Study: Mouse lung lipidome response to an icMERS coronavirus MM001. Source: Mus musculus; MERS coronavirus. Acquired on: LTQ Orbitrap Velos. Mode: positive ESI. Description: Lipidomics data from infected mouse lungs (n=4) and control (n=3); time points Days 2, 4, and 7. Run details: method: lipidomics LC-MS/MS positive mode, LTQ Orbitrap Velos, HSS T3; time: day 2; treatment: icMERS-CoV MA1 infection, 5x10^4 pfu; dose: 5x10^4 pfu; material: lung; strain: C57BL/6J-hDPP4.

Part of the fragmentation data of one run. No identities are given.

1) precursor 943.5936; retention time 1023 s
291.232:100 133.086:94 247.206:70 117.091:60 90.019:58 704.495:42 792.546:41 131.070:38 616.442:34 528.389:31 310.223:31 943.597:30 161.117:28 484.363:26 572.416:26 147.081:26 177.112:25 175.097:24 354.249:23 660.467:21 296.207:20 103.076:20 165.091:19 440.338:18 219.137:17 175.112:17 273.221:17 121.065:17 266.196:17 161.096:16 147.102:14 340.233:14 149.096:13 193.122:12 317.248:12 205.122:12

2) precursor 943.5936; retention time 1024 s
792.719:100 852.753:60 704.624:42 616.550:37 572.495:36 528.488:35 808.709:31 660.629:29 926.778:29 836.764:26 809.651:22 484.481:20 925.804:20 296.285:19 764.712:18 748.703:18 340.334:18 795.664:15 428.398:15 472.419:14 720.664:14 471.400:14 384.385:13 440.408:12 515.493:12 559.480:11 560.497:11 880.731:10 676.592:10 516.458:9 823.786:9 588.515:9 354.325:9 647.494:9 632.612:9 292.249:8

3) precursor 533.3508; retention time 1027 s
515.385:100 392.404:34 441.431:26 195.051:24 516.369:21 525.027:20 477.359:18 390.371:18 488.425:17 487.523:17 475.448:16 379.408:12 501.213:9 527.191:8 459.364:8 391.414:8 443.352:8 485.333:7 473.515:7 197.175:6 457.499:6 361.409:6

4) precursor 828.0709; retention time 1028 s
454.132:100 811.010:78 340.078:37 809.649:7 811.719:6

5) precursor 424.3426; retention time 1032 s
327.393:100 185.774:75 238.862:57 151.166:53 389.197:45 136.026:39 163.103:35 217.192:27 325.304:19 141.060:14

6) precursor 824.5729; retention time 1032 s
184.073:100 133.086:84 261.221:83 305.248:41 121.065:35 147.080:26 149.096:18 135.081:13 165.091:12 163.112:11 177.112:10 131.071:7 119.050:6

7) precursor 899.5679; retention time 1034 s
133.086:100 291.232:95 90.019:66 247.206:63 117.091:57 748.521:55 660.467:49 572.415:42 131.070:40 484.363:38 310.223:37 528.389:34 899.572:33 177.112:28 354.248:27 616.442:27 161.117:27 296.207:26 175.096:25 440.338:25 266.197:24 103.076:23 147.080:23 219.137:19 161.096:18 175.111:16 340.233:16 165.091:16 121.065:15 398.275:15 273.221:15 147.102:15 184.073:15 222.170:14 252.180:14 764.514:14

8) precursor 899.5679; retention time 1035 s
748.676:100 808.735:58 528.502:42 660.615:40 572.569:40 616.562:33 484.489:28 764.676:24 765.637:22 792.805:22 296.282:21 340.335:19 704.642:18 440.460:18 720.646:18 515.492:18 384.378:18 882.706:16 471.458:16 676.604:15 751.520:15 428.411:13 516.469:12 472.438:12 559.469:12 836.698:11 310.333:11 632.628:11 544.529:10 604.549:10 881.714:10 779.615:10 560.499:9 807.620:9 427.400:9 588.534:8

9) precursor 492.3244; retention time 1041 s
475.413:100 484.040:46 474.505:10

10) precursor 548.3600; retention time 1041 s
184.073:100 185.077:34 186.078:23 548.360:5 505.233:4 104.107:4

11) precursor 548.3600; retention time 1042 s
530.483:100 184.085:63 531.455:45 185.060:28 186.084:15 529.522:14 363.358:4

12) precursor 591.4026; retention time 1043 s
533.264:100 184.073:60 104.107:50 146.982:22 279.024:21 451.305:15 133.086:13 409.271:6 387.289:6 322.067:5

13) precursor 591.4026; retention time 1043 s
575.509:100 534.435:88 533.341:85 574.452:52 451.379:33 184.090:11 549.388:10 322.218:6 583.823:5 560.502:4

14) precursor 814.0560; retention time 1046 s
440.012:100 797.140:78 340.022:75 796.494:11 795.581:6

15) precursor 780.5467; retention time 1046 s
133.086:100 305.248:71 261.221:60 184.073:47 177.112:22 121.065:21 147.081:17 165.091:15 131.070:11 149.096:10 287.237:8 135.080:6 209.117:6 163.112:6 175.096:5 191.107:5 193.122:4

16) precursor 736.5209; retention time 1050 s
133.086:100 305.247:69 184.073:63 261.221:53 177.112:20 121.065:18 165.091:16 147.080:12 131.070:9 287.237:8 149.096:6 209.117:6 175.096:5 191.106:5 163.112:4 193.123:4

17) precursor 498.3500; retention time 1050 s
184.073:100 185.077:41 186.078:32 104.107:5

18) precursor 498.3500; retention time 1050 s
480.445:100 184.129:75 185.105:34 186.105:25 479.478:14

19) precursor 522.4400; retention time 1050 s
184.073:100 104.107:58 185.077:37 186.078:26 105.110:15 504.335:11 145.123:8

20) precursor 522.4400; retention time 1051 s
505.469:100 504.431:24 289.222:22 145.063:12 433.334:7 361.355:6 217.011:5

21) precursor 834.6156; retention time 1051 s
133.086:100 184.074:42 177.112:16 117.091:14 131.070:6

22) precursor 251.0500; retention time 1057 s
233.252:100 175.169:15 193.233:8 209.118:7 191.140:6 137.178:6 205.203:6 149.153:5 215.199:5

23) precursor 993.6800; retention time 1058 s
497.425:100 496.445:72 498.404:58 479.405:12 680.488:11 478.432:9 511.437:9 681.478:9 480.421:7 512.451:6 510.418:6 679.520:5

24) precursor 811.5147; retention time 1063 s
133.086:100 291.232:86 660.468:76 811.518:73 247.206:55 117.091:55 572.416:54 90.019:52 184.073:45 484.363:45 310.223:42 131.070:37 528.390:35 177.112:29 219.138:29 440.338:28 161.117:26 175.097:25 354.249:25 266.196:24 103.076:24 161.096:24 175.112:23 296.207:22 147.081:22 205.122:20 147.102:18 249.149:17 273.221:17 116.083:16 263.165:16 340.233:15 398.276:14 121.065:14 222.170:14 252.181:14

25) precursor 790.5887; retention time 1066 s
133.086:100 184.073:31 177.112:23 117.091:12 131.070:7 605.550:4

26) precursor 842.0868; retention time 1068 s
468.091:100 825.038:56 339.971:28 823.767:5

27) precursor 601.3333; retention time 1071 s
584.588:100 583.523:26 592.698:10 416.483:8 519.421:4

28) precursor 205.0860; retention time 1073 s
149.047:100 135.069:18 164.114:15 145.115:5

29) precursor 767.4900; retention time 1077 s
767.492:100 133.086:51 616.442:34 291.232:27 528.389:21 184.073:19 177.112:17 247.206:15 310.223:13 440.337:13 484.363:13 117.091:13 90.019:12 205.122:11 249.148:11 131.070:10 266.196:9 296.207:8 354.248:8 175.096:8 161.096:8 619.368:7 340.233:6 292.236:6 293.175:6 632.436:6 121.065:6 165.091:5 676.463:5 253.188:5 161.117:5 383.303:4 267.160:4 147.081:4 335.257:4 222.097:4

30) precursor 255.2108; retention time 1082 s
199.177:100 145.099:33 185.215:23 213.221:21 131.134:20 171.122:20 195.151:15 219.237:11 173.148:11 157.155:10 119.128:9 123.149:6 200.052:4 137.126:4

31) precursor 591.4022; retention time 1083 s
133.086:100 121.065:65 247.206:53 313.214:46 248.208:46 292.235:37 291.233:33 147.081:24 165.091:23 134.089:23 122.068:22 90.063:16 166.095:14 149.096:12 150.100:11 184.074:11 177.111:11 119.049:8 131.071:8 490.945:7 422.234:7 458.316:6 535.614:6 175.948:6 91.100:5 535.553:5 190.173:5

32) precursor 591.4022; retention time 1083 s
574.532:100 533.396:66 582.651:25 313.275:17 573.559:10

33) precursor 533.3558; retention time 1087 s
515.484:100 477.363:49 475.484:27 522.281:25 516.427:20 521.464:18 514.562:18 473.349:16 524.454:16 497.582:12 421.287:10 487.569:9 525.145:9 501.437:9 474.377:9 413.325:9 366.770:8 470.507:8 503.556:7 271.196:6 419.450:6 137.161:6 221.191:6 328.041:6 380.311:5 485.266:5 527.480:5 312.389:5 424.675:5 313.376:5 499.575:4 407.378:4 412.324:4 435.751:4

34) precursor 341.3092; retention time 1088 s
219.207:100 323.318:23 285.309:11 281.304:9

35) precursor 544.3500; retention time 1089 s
184.074:100 104.107:33 526.329:8

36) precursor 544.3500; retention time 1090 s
526.454:100 184.095:42 499.505:14 441.442:11 527.115:8 315.274:4

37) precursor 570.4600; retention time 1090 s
184.074:100 133.086:33 104.107:31 177.112:11 552.345:8 371.228:8

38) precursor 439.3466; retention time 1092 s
395.354:100 422.384:98 421.357:91 267.267:27 383.137:16 379.275:13 341.369:12 381.325:11 407.363:10 99.063:8 326.316:7 123.135:6 394.451:6 380.281:6 137.121:6 351.291:6 109.101:5 367.395:5 396.287:5 337.310:5 253.272:4 348.713:4 408.245:4 169.144:4

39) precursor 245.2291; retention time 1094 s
189.169:100 149.147:61 135.099:51 175.174:39 163.173:37 161.145:29 203.243:27 121.121:22 227.277:16 123.145:16 217.209:14 199.129:7 171.148:7 137.109:5 228.195:5 190.144:5 186.031:4 111.146:4

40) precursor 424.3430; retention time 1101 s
406.408:100 365.305:73 407.411:47 263.276:28 245.239:27 298.320:13 221.222:12 366.352:10 323.305:9 340.368:8 239.122:5 281.309:5 165.155:5 309.316:5 379.426:4
